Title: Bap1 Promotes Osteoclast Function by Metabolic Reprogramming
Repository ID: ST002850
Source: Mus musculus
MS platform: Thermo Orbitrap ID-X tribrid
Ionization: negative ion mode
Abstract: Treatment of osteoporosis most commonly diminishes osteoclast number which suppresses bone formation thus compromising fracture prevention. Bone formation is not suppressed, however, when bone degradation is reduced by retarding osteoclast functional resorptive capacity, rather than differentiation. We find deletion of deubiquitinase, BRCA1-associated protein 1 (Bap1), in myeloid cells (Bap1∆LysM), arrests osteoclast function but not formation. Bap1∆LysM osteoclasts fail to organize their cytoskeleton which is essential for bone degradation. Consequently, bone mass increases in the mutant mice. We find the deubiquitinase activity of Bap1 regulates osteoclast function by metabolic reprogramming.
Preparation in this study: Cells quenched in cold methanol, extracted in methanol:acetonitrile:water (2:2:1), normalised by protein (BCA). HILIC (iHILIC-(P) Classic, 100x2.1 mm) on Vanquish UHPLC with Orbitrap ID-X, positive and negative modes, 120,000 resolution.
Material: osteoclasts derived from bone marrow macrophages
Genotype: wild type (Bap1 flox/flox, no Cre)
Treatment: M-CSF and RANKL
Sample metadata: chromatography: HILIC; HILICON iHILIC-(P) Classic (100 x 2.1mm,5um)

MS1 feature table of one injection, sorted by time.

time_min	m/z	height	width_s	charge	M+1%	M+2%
0.87	259.119	2.7e4	17	-	-	-
0.87	418.270	2.5e4	7	-	-	-
0.90	215.165	3.3e4	8	-	-	-
0.90	183.139	3.3e4	8	-	-	-
0.90	267.160	3.2e4	7	-	-	-
0.90	187.134	2.9e4	10	-	-	-
0.90	309.280	2.5e4	7	-	-	-
0.90	241.181	2.2e4	8	-	-	-
0.90	93.001	2.0e4	21	-	-	-
0.90	96.970	1.4e4	119	-	-	-
0.90	117.019	1.3e4	49	-	-	-
0.90	134.895	1.2e4	15	-	-	-
0.93	285.207	3.5e4	10	-	-	-
0.93	201.113	3.3e4	13	-	-	-
0.93	341.985	3.3e4	7	-	-	-
0.93	215.129	2.3e4	10	-	-	-
0.93	257.139	1.7e4	17	-	-	-
0.93	243.124	1.7e4	13	-	-	-
0.93	113.036	1.4e4	23	-	-	-
0.93	273.134	8.7e3	37	-	-	-
0.96	227.129	3.4e4	8	-	-	-
0.96	159.103	2.6e4	8	-	-	-
0.96	645.304	2.3e4	7	-	-	-
0.96	245.140	2.0e4	10	-	-	-
0.98	328.187	3.3e4	15	-	-	-
0.98	392.165	3.0e4	7	-	-	-
0.98	155.071	2.4e4	20	-	-	-
0.98	175.098	2.3e4	5	-	-	-
0.98	334.177	2.3e4	10	-	-	-
0.98	207.012	2.2e4	7	-	-	-
0.98	169.098	2.1e4	15	-	-	-
0.98	127.015	2.0e4	7	-	-	-
0.98	404.150	2.0e4	10	-	-	-
0.98	447.228	1.9e4	8	-	-	-
0.98	197.049	1.7e4	7	-	-	-
0.98	213.113	1.4e4	10	-	-	-
0.98	225.150	1.3e4	7	-	-	-
0.98	68.996	1.1e4	13	-	-	-
0.98	99.926	8.8e3	8	-	-	-
0.98	239.140	7.2e3	10	-	-	-
1.01	183.103	3.5e4	10	-	-	-
1.01	762.506	3.4e4	7	-	-	-
1.01	411.261	3.0e4	10	-	-	-
1.01	775.543	2.4e4	20	-	-	-
1.01	332.165	2.4e4	13	-	-	-
1.01	314.172	2.2e4	7	-	-	-
1.01	137.024	2.2e4	7	-	-	-
1.01	199.098	2.0e4	17	-	-	-
1.01	348.192	2.0e4	7	-	-	-
1.01	231.124	1.4e4	12	-	-	-
1.01	720.497	1.1e4	7	-	-	-
1.04	173.082	3.0e4	10	-	-	-
1.04	131.071	2.8e4	10	-	-	-
1.04	218.986	2.2e4	7	-	-	-
1.04	435.224	1.6e4	8	-	-	-
1.04	104.025	1.5e4	17	-	-	-
1.04	175.061	1.4e4	15	-	-	-
1.04	201.077	1.3e4	25	-	-	-
1.04	344.182	1.2e4	7	-	-	-
1.07	239.060	3.3e4	8	-	-	-
1.07	740.324	3.2e4	8	-	-	-
1.07	391.199	3.2e4	7	-	-	-
1.07	607.388	3.2e4	7	-	-	-
1.07	169.087	3.1e4	8	-	-	-
1.07	348.159	2.7e4	8	-	-	-
1.07	454.267	2.6e4	12	-	-	-
1.07	396.348	2.6e4	12	-	-	-
1.07	403.307	2.5e4	7	-	-	-
1.07	247.112	2.4e4	7	-	-	-
1.07	722.405	2.3e4	8	-	-	-
1.07	196.984	2.2e4	7	-	-	-
1.07	327.135	2.2e4	7	-	-	-
1.07	536.219	2.2e4	8	-	-	-
1.07	223.028	2.2e4	10	-	-	-
1.07	397.245	1.9e4	15	-	-	-
1.07	591.393	1.8e4	7	-	-	-
1.07	161.082	1.8e4	23	-	-	-
1.07	250.145	1.7e4	10	-	-	-
1.07	485.069	1.7e4	7	-	-	-
1.07	380.230	1.7e4	5	-	-	-
1.07	395.244	1.7e4	8	-	-	-
1.07	372.160	1.7e4	7	-	-	-
1.07	326.208	1.6e4	7	-	-	-
1.07	172.098	1.6e4	7	-	-	-
1.07	215.093	1.6e4	18	-	-	-
1.07	113.061	1.5e4	22	-	-	-
1.07	405.214	1.4e4	10	-	-	-
1.07	313.079	1.4e4	8	-	-	-
1.07	125.899	1.2e4	7	-	-	-
1.07	445.212	9.1e3	10	-	-	-
1.07	96.009	8.2e3	32	-	-	-
1.07	181.087	7.9e3	13	-	-	-
1.09	123.902	3.5e4	10	-	-	-
1.09	652.367	3.2e4	5	-	-	-
1.09	265.120	3.1e4	7	-	-	-
1.09	318.149	3.1e4	12	-	-	-
1.09	821.569	3.0e4	12	-	-	-
1.09	866.551	2.9e4	12	-	-	-
1.09	520.289	2.8e4	7	-	-	-
1.09	854.593	2.7e4	8	-	-	-
1.09	518.263	2.7e4	7	-	-	-
1.09	211.134	2.6e4	7	-	-	-
1.09	442.267	2.5e4	8	-	-	-
1.09	384.312	2.4e4	8	-	-	-
1.09	247.171	2.4e4	7	-	-	-
1.09	293.151	2.4e4	7	-	-	-
1.09	247.044	2.4e4	5	-	-	-
1.09	484.278	2.1e4	12	-	-	-
1.09	265.108	1.9e4	5	-	-	-
1.09	423.261	1.8e4	7	-	-	-
1.09	171.066	1.7e4	20	-	-	-
1.09	894.582	1.6e4	13	-	-	-
1.09	133.066	1.6e4	12	-	-	-
1.09	445.187	1.6e4	7	-	-	-
1.09	794.558	1.5e4	13	-	-	-
1.09	203.092	1.5e4	18	-	-	-
1.09	261.134	1.5e4	17	-	-	-
1.09	101.024	1.4e4	63	-	-	-
1.09	472.279	1.4e4	7	-	-	-
1.09	417.235	1.4e4	7	-	-	-
1.09	229.119	1.3e4	10	-	-	-
1.09	557.307	1.2e4	10	-	-	-
1.09	383.230	1.2e4	12	-	-	-
1.12	470.262	3.5e4	10	-	-	-
1.12	241.120	2.6e4	7	-	-	-
1.12	163.113	2.4e4	8	-	-	-
1.12	846.581	2.4e4	10	1	54	-
1.12	157.051	2.3e4	13	-	-	-
1.12	227.093	2.2e4	10	-	-	-
1.12	193.087	2.1e4	8	-	-	-
1.12	350.172	1.8e4	15	-	-	-
1.12	206.082	1.0e4	10	-	-	-
1.12	896.595	9.3e3	10	-	-	-
1.12	77.014	8.4e3	27	-	-	-
1.12	96.985	7.9e3	15	-	-	-
1.15	165.041	3.3e4	13	-	-	-
1.15	190.054	2.4e4	8	-	-	-
1.15	197.097	2.3e4	8	-	-	-
1.15	171.121	1.8e4	8	-	-	-
1.15	237.092	1.8e4	8	-	-	-
1.15	149.009	1.3e4	10	-	-	-
1.15	334.144	1.1e4	7	-	-	-
1.15	97.066	1.0e4	10	-	-	-
1.18	846.589	3.1e4	7	1	41	-
1.18	428.251	3.1e4	12	-	-	-
1.18	153.067	2.8e4	7	-	-	-
1.18	399.225	2.6e4	10	-	-	-
1.18	138.020	2.5e4	7	-	-	-
1.18	373.209	2.3e4	12	-	-	-
1.18	94.997	2.2e4	7	-	-	-
1.18	466.268	2.1e4	7	-	-	-
1.18	440.251	1.9e4	8	-	-	-
1.18	189.077	1.5e4	15	-	-	-
1.18	413.240	1.4e4	12	-	-	-
1.18	806.552	1.3e4	8	-	-	-
1.18	446.208	1.3e4	8	-	-	-
1.18	116.072	1.0e4	42	-	-	-
1.18	767.522	9.6e3	7	-	-	-
1.18	200.129	8.9e3	12	-	-	-
1.18	121.031	8.3e3	10	-	-	-
1.18	74.991	8.0e3	32	-	-	-
1.18	113.024	8.0e3	15	-	-	-
1.18	474.258	6.2e3	10	-	-	-
1.18	317.160	5.7e3	22	-	-	-
1.21	369.214	3.4e4	8	-	-	-
1.21	498.263	3.2e4	7	-	-	-
1.21	502.295	3.0e4	7	-	-	-
1.21	632.320	2.2e4	7	-	-	-
1.21	763.563	2.2e4	7	1	37	-
1.21	151.040	2.2e4	8	-	-	-
1.21	444.247	2.0e4	18	-	-	-
1.21	131.035	2.0e4	8	-	-	-
1.21	395.230	1.9e4	8	-	-	-
1.21	261.125	1.5e4	7	-	-	-
1.21	421.209	1.4e4	22	-	-	-
1.21	127.040	1.0e4	20	-	-	-
1.21	136.040	1.0e4	39	-	-	-
1.21	112.040	9.5e3	22	-	-	-
1.21	118.041	8.4e3	24	-	-	-
1.21	102.056	8.4e3	83	-	-	-
1.21	110.025	7.3e3	30	-	-	-
1.21	111.045	7.2e3	15	-	-	-
1.21	642.346	7.1e3	8	-	-	-
1.21	482.263	7.0e3	12	-	-	-
1.21	169.050	7.0e3	7	-	-	-
1.23	133.992	3.1e4	7	-	-	-
1.23	328.188	2.7e4	8	-	-	-
1.23	476.279	2.6e4	7	-	-	-
1.23	304.134	2.0e4	15	-	-	-
1.23	215.104	1.4e4	8	-	-	-
1.23	438.236	1.4e4	10	-	-	-
1.23	375.170	1.4e4	13	-	-	-
1.23	177.077	1.3e4	10	-	-	-
1.23	499.289	1.2e4	13	-	-	-
1.23	108.020	1.1e4	7	-	-	-
1.23	123.056	9.4e3	24	-	-	-
1.23	382.669	9.4e3	8	-	-	-
1.23	336.156	9.3e3	7	-	-	-
1.23	161.045	8.8e3	30	-	-	-
1.23	82.030	7.7e3	25	-	-	-
1.23	229.065	5.1e3	15	-	-	-
1.23	119.035	4.6e3	15	-	-	-
1.26	144.066	3.1e4	8	-	-	-
1.26	159.085	2.2e4	12	-	-	-
1.26	316.151	1.7e4	10	-	-	-
1.26	109.041	1.6e4	12	-	-	-
1.26	143.035	1.5e4	47	-	-	-
1.26	169.062	1.4e4	8	-	-	-
1.26	115.051	1.3e4	42	-	-	-
1.26	146.908	1.2e4	7	-	-	-
1.26	346.144	1.2e4	10	-	-	-
1.29	381.214	3.2e4	8	-	-	-
1.29	69.009	2.8e4	10	-	-	-
1.29	630.339	2.4e4	7	-	-	-
1.29	380.183	2.3e4	10	-	-	-
1.29	237.125	2.2e4	45	-	-	-
1.29	229.145	2.1e4	10	-	-	-
1.29	144.045	2.1e4	8	-	-	-
1.29	146.025	2.1e4	8	-	-	-
1.29	106.041	2.0e4	13	-	-	-
1.29	237.135	1.7e4	7	-	-	-
1.29	346.162	1.5e4	7	-	-	-
1.29	628.326	1.4e4	8	-	-	-
1.29	456.247	1.3e4	17	-	-	-
1.29	226.552	1.3e4	8	-	-	-
1.29	148.040	1.3e4	35	-	-	-
1.29	508.289	1.3e4	13	-	-	-
1.29	450.263	1.1e4	7	-	-	-
1.32	103.040	3.4e4	10	-	-	-
1.32	407.205	3.1e4	8	-	-	-
1.32	245.097	2.8e4	15	-	-	-
1.32	134.047	2.7e4	80	-	-	-
1.32	137.036	1.8e4	13	-	-	-
1.32	553.302	1.7e4	12	2	76	-
1.32	582.377	1.6e4	8	-	-	-
1.32	565.361	1.3e4	7	-	-	-
1.32	95.025	1.3e4	44	-	-	-
1.32	71.014	9.2e3	17	-	-	-
1.32	248.973	8.4e3	15	-	-	-
1.32	116.025	8.1e3	25	-	-	-
1.32	722.517	7.2e3	24	-	-	-
1.32	437.204	7.0e3	13	-	-	-
1.32	486.258	5.8e3	12	-	-	-
1.32	146.046	5.8e3	27	-	-	-
1.32	136.051	5.7e3	13	-	-	-
1.32	277.129	5.5e3	22	-	-	-
1.32	156.066	4.1e3	22	-	-	-
1.34	409.236	3.5e4	8	-	-	-
1.34	191.083	3.3e4	7	-	-	-
1.34	581.251	3.2e4	8	-	-	-
1.34	554.346	3.2e4	7	-	-	-
1.34	292.130	2.5e4	10	-	-	-
1.34	568.361	2.5e4	8	-	-	-
1.34	537.332	2.4e4	8	-	-	-
1.34	193.108	2.4e4	7	-	-	-
1.34	400.220	2.3e4	15	-	-	-
1.34	302.118	2.3e4	7	-	-	-
1.34	96.977	2.1e4	15	-	-	-
1.34	570.340	2.0e4	7	-	-	-
1.34	540.331	1.9e4	7	-	-	-
1.34	411.225	1.6e4	10	-	-	-
1.34	68.014	1.4e4	37	-	-	-
1.34	415.220	1.4e4	18	-	-	-
1.34	80.965	1.4e4	42	-	-	-
1.34	162.023	1.4e4	5	-	-	-
1.34	580.325	1.4e4	7	-	-	-
1.34	435.252	1.3e4	7	-	-	-
1.34	357.178	1.3e4	8	-	-	-
1.34	82.041	1.2e4	37	-	-	-
1.34	726.377	9.7e3	7	-	-	-
1.34	322.141	9.6e3	15	-	-	-
1.34	233.060	8.6e3	10	-	-	-
1.34	187.061	7.9e3	25	-	-	-
1.34	494.325	7.5e3	10	-	-	-
1.34	157.062	6.8e3	7	-	-	-
1.34	299.202	6.0e3	20	-	-	-
1.34	324.132	5.5e3	10	-	-	-
1.34	143.119	5.3e3	8	-	-	-
1.34	231.087	5.2e3	25	-	-	-
1.34	98.967	4.9e3	27	-	-	-
1.34	351.152	4.3e3	7	-	-	-
1.37	318.167	3.2e4	10	-	-	-
1.37	314.172	2.7e4	10	-	-	-
1.37	542.347	2.6e4	7	-	-	-
1.37	272.125	2.4e4	8	-	-	-
1.37	138.056	2.3e4	7	-	-	-
1.37	371.193	2.0e4	13	-	-	-
1.37	360.312	1.8e4	7	-	-	-
1.37	95.952	1.6e4	7	-	-	-
1.37	298.159	1.4e4	8	-	-	-
1.37	301.130	1.1e4	7	-	-	-
1.37	420.189	8.3e3	12	-	-	-
1.37	150.056	7.6e3	18	-	-	-
1.37	132.057	5.8e3	18	-	-	-
1.37	125.900	5.8e3	17	-	-	-
1.37	97.030	5.6e3	8	-	-	-
1.37	271.228	4.4e3	10	-	-	-
1.40	82.954	3.2e4	7	-	-	-
1.40	497.274	2.9e4	7	-	-	-
1.40	74.025	2.4e4	79	-	-	-
1.40	130.087	2.4e4	79	-	-	-
1.40	528.295	2.3e4	7	-	-	-
1.40	389.204	1.6e4	10	-	-	-
1.40	332.128	1.6e4	10	-	-	-
1.40	407.194	1.6e4	12	-	-	-
1.40	498.200	1.5e4	7	-	-	-
1.40	426.236	1.4e4	13	-	-	-
1.40	111.009	1.3e4	7	-	-	-
1.40	308.125	1.2e4	7	-	-	-
1.40	122.976	1.2e4	22	-	-	-
1.40	114.020	1.1e4	17	-	-	-
1.40	597.325	1.1e4	10	-	-	-
1.40	289.104	1.0e4	7	-	-	-
1.40	363.167	1.0e4	10	-	-	-
1.40	174.023	8.4e3	18	-	-	-
1.40	72.993	8.3e3	10	-	-	-
1.40	141.021	5.8e3	12	-	-	-
1.40	136.077	5.5e3	20	-	-	-
1.40	79.030	5.4e3	12	-	-	-
1.43	515.284	3.0e4	8	-	-	-
1.43	124.007	2.7e4	8	-	-	-
1.43	414.236	2.6e4	8	-	-	-
1.43	430.231	2.4e4	13	-	-	-
1.43	96.977	1.9e4	10	-	-	-
1.43	290.082	1.9e4	7	-	-	-
1.43	316.286	1.4e4	5	-	-	-
1.43	97.041	1.2e4	40	-	-	-
1.43	213.124	1.2e4	10	-	-	-
1.43	302.136	9.8e3	8	-	-	-
1.43	501.268	7.7e3	12	-	-	-
1.43	238.109	7.3e3	35	-	-	-
1.43	185.118	3.7e3	15	-	-	-
1.46	272.260	3.0e4	7	-	-	-
1.46	241.073	2.9e4	7	-	-	-
1.46	452.251	2.4e4	7	-	-	-
1.46	267.146	1.7e4	7	-	-	-
1.46	401.204	1.6e4	10	-	-	-
1.46	795.430	1.5e4	7	-	-	-
1.46	341.183	1.4e4	12	-	-	-
1.46	142.051	1.3e4	15	-	-	-
1.46	172.098	1.3e4	7	-	-	-
1.46	475.291	1.3e4	10	-	-	-
1.46	86.025	1.3e4	15	-	-	-
1.46	147.030	1.2e4	24	-	-	-
1.46	464.216	1.2e4	7	-	-	-
1.46	217.083	1.2e4	5	-	-	-
1.46	372.214	1.1e4	10	-	-	-
1.46	543.279	8.0e3	7	-	-	-
1.46	389.150	7.7e3	12	-	-	-
1.46	502.252	6.9e3	8	-	-	-
1.46	349.152	6.8e3	12	-	-	-
1.46	513.268	6.5e3	12	-	-	-
1.46	239.140	6.1e3	20	-	-	-
1.46	406.198	5.3e3	12	-	-	-
1.46	129.030	3.4e3	12	-	-	-
1.48	315.167	3.4e4	7	-	-	-
1.48	569.251	3.0e4	7	-	-	-
1.48	231.099	2.9e4	7	-	-	-
1.48	215.129	2.8e4	7	-	-	-
1.48	424.220	2.6e4	5	-	-	-
1.48	255.633	2.5e4	7	-	-	-
1.48	476.216	2.2e4	7	-	-	-
1.48	480.210	2.1e4	5	-	-	-
1.48	375.189	1.8e4	7	-	-	-
1.48	358.198	1.8e4	8	-	-	-
1.48	395.205	1.7e4	7	-	-	-
1.48	306.113	1.7e4	12	-	-	-
1.48	148.007	1.6e4	5	-	-	-
1.48	412.220	1.5e4	10	-	-	-
1.48	155.046	1.4e4	8	-	-	-
1.48	512.273	1.3e4	5	-	-	-
1.48	115.015	1.3e4	7	-	-	-
1.48	416.215	1.1e4	5	-	-	-
1.48	114.056	1.1e4	44	-	-	-
1.48	415.183	1.1e4	5	-	-	-
1.48	131.071	1.0e4	7	-	-	-
1.48	187.072	1.0e4	10	-	-	-
1.48	173.046	1.0e4	7	-	-	-
1.48	428.215	8.7e3	8	-	-	-
1.48	398.204	8.4e3	9	-	-	-
1.48	164.072	7.9e3	27	-	-	-
1.48	338.184	7.8e3	17	-	-	-
1.48	499.253	6.8e3	5	-	-	-
1.48	300.156	6.6e3	5	-	-	-
1.48	276.103	6.2e3	7	-	-	-
1.48	219.087	6.2e3	10	-	-	-
1.48	144.030	5.9e3	8	-	-	-
1.48	156.001	5.9e3	27	-	-	-
1.48	379.162	5.9e3	10	-	-	-
1.48	301.152	5.7e3	5	-	-	-
1.48	338.136	5.1e3	7	-	-	-
1.48	84.009	5.0e3	10	-	-	-
1.48	565.262	4.1e3	10	-	-	-
1.48	138.031	3.9e3	9	-	-	-
1.48	133.051	3.4e3	17	-	-	-
1.48	248.080	3.3e3	12	-	-	-
1.51	229.135	2.2e4	5	-	-	-
1.51	158.987	1.7e4	7	-	-	-
1.51	281.114	1.6e4	5	-	-	-
1.51	334.141	9.6e3	5	-	-	-
